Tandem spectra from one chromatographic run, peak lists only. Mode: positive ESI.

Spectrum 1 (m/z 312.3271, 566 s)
312.3268 100
88.0771 11

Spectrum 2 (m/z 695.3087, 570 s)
695.3095 32
651.2732 11
650.2683 48
649.2659 100
621.2710 17
608.2568 23
607.2562 70
590.2493 10
589.2460 15
573.4873 17
564.2698 36
563.2663 78
518.2278 15
517.2234 41

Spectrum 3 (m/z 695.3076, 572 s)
695.3047 79
693.4532 56
651.2742 15
650.2686 31
649.2649 62
621.2704 13
608.2602 39
607.2579 100
573.4882 44
564.2677 39
563.2664 81
518.2296 23
517.2223 57
260.2378 36

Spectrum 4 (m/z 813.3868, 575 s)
813.3848 100
785.3590 1
755.3683 1
754.3688 3
753.3643 6
634.3091 2
633.3062 4
622.3115 2
621.3072 5
620.2997 1
562.2896 1
561.2869 2
184.0740 18
161.0617 1

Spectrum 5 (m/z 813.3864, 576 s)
813.3860 100
811.6641 1
798.3600 1
754.3695 4
753.3671 7
634.3055 3
633.3087 4
622.3152 2
621.3049 5
620.2960 1
561.2857 3
185.0789 4
184.0741 69
161.0570 1

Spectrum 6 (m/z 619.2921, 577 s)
619.2916 100
562.2894 10
561.2881 28
559.2714 7
558.0157 24
541.0109 6
540.0058 64
477.9889 24
475.9942 14
455.9878 11
415.9733 10
413.9778 8
393.9726 11
331.9535 6

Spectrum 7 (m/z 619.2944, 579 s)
594.2831 5
593.2797 15
592.2718 3
589.2839 4
575.2678 4
563.2955 5
562.2918 35
561.2889 100
533.2581 7
505.2266 3
473.2361 3
461.2355 8
460.2278 6
459.2206 4

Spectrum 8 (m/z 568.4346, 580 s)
338.2646 40
209.1358 51
197.1357 51
185.1353 43
183.1191 40
175.1501 37
173.1355 47
171.1191 47
159.1193 56
157.1040 55
147.1192 41
145.1039 100
133.1032 55
119.0878 68

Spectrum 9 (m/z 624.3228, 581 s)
624.3230 2
622.3174 81
622.0261 2
621.6450 2
621.3146 100
594.2868 3
593.2834 6
575.2717 2
563.2986 4
562.2955 17
561.2925 40
533.2612 3
461.2379 4
460.2305 3

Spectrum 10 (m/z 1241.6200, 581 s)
624.3234 1
623.3198 13
622.3173 61
622.0209 2
621.7345 1
621.6461 2
621.3148 100

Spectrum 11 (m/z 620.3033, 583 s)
594.2847 5
593.2817 16
592.2731 3
589.2850 4
575.2697 4
563.2969 6
562.2935 34
561.2907 100
533.2597 7
505.2279 3
473.2379 3
461.2366 8
460.2290 6
459.2221 4

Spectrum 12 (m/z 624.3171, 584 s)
624.3168 2
622.3115 50
622.0292 11
621.3083 100
594.2823 2
593.2783 4
563.2929 2
562.2902 11
561.2870 26
533.2569 2
505.2256 1
461.2342 3
460.2260 2
459.2193 1

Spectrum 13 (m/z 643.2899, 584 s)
643.2901 100
641.3984 4
640.4175 6
519.4026 10
517.3934 6
413.2686 8
390.2539 4

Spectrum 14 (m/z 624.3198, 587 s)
624.3201 2
622.3146 67
622.0270 2
621.3116 100
594.2886 2
593.2858 4
575.2688 3
563.2959 7
562.2929 36
561.2901 82
547.2739 2
533.2592 3
461.2361 5
460.2287 3

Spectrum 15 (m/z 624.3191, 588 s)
622.3130 62
622.0264 2
621.3102 100
594.2890 2
593.2832 4
575.2675 3
563.2949 7
562.2917 36
561.2889 79
547.2728 2
533.2578 3
462.2393 2
461.2351 5
460.2278 4

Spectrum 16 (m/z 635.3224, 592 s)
635.3220 100
608.2900 1
607.2973 4
589.2855 2
576.2650 3
575.2665 6
564.3071 3
563.3022 6
562.2889 9
561.2847 21
533.2527 2
507.4038 1
495.4024 6
460.2259 2

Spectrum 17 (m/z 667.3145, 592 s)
667.3124 96
664.3560 12
636.2909 24
635.2856 46
609.3016 15
608.2960 33
607.2939 14
594.2792 48
593.2768 100
550.2913 18
549.2858 45
503.2457 13
480.2531 22
465.2267 16

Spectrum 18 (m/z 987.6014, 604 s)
987.6017 100
710.3793 1
709.3757 2
682.3491 1
681.3470 5
642.5161 1
364.2981 1
363.2885 1
336.2622 1
335.2603 2

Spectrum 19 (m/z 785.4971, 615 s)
660.4915 11
659.4874 21
615.4540 9
614.4496 39
613.4464 86
351.2165 6
337.2747 4
295.1913 6
278.1842 18
277.1806 100
249.1861 17
231.1750 9
184.0746 15
137.0605 21

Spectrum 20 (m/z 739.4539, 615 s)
615.4512 8
614.4514 38
613.4471 84
612.4697 8
611.4685 18
598.4921 16
597.4877 50
337.2735 10
278.1852 18
277.1810 100
249.1859 23
231.1758 15
184.0749 21
137.0607 37

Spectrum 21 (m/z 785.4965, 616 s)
660.4917 11
659.4880 20
615.4526 8
614.4499 38
613.4465 82
351.2167 5
337.2755 5
295.1918 6
278.1844 18
277.1808 100
249.1862 19
231.1749 10
184.0744 15
137.0604 23

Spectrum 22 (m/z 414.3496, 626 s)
414.3497 21
205.1245 5
192.1113 3
191.1077 19
189.0931 3
177.0916 7
165.0917 3
164.0843 2
153.0557 9
152.0809 13
151.0762 100
150.0682 16
123.0814 3
122.0731 2

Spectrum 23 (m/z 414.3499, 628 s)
414.3501 16
205.1230 5
192.1123 3
191.1076 17
177.0918 8
175.0764 2
165.0917 3
164.0827 2
153.0553 4
152.0818 13
151.0759 100
150.0689 15
135.0800 2
123.0805 3

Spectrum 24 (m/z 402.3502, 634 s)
402.3502 52
191.1074 6
178.0962 9
177.0921 76
163.0763 10
151.0751 4
150.0681 16
149.0972 5
149.0600 5
138.0676 39
137.0604 100
136.0527 32
121.0660 5
108.0577 4

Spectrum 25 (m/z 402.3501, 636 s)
402.3504 37
191.1078 6
178.0966 9
177.0919 64
163.0758 11
151.0741 4
150.0688 13
149.0966 4
149.0599 4
138.0677 39
137.0604 100
136.0529 33
121.0651 4
108.0577 4

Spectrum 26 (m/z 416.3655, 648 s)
416.3658 22
205.1228 3
192.1109 3
191.1076 18
177.0918 7
165.0921 1
164.0840 3
163.0758 2
152.0810 15
151.0761 100
150.0684 19
135.0820 2
123.0813 4
122.0734 3

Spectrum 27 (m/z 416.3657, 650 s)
416.3654 18
205.1232 3
192.1103 3
191.1076 17
177.0918 7
165.0914 1
164.0835 2
163.0760 2
152.0810 15
151.0761 100
150.0685 18
135.0811 2
123.0812 4
122.0738 3

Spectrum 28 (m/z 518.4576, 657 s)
518.4561 83
516.4425 16
501.4484 9
500.4480 22
299.3147 26
298.3118 100
282.3174 17
268.3004 29
187.1495 14
161.1338 33
159.1178 11
133.1018 10
119.0874 11
105.0706 11

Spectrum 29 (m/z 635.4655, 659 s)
635.4634 19
633.5163 1
633.4698 2
632.4869 1
575.2646 2
365.2245 2
364.2187 23
363.2149 100
355.3198 4
335.2584 3
261.2203 2

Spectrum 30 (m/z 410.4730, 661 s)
410.4725 100
408.4210 17
242.2480 3
214.2536 2
156.1399 5
85.0996 2

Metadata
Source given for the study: food metagenome
Acquired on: maXis
Run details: method: C18 reverse phase, positive ESI, maXis Impact HD; extract: ethanol-water; material: food
Project: GFOP - Food - Plate1-26;28
MassIVE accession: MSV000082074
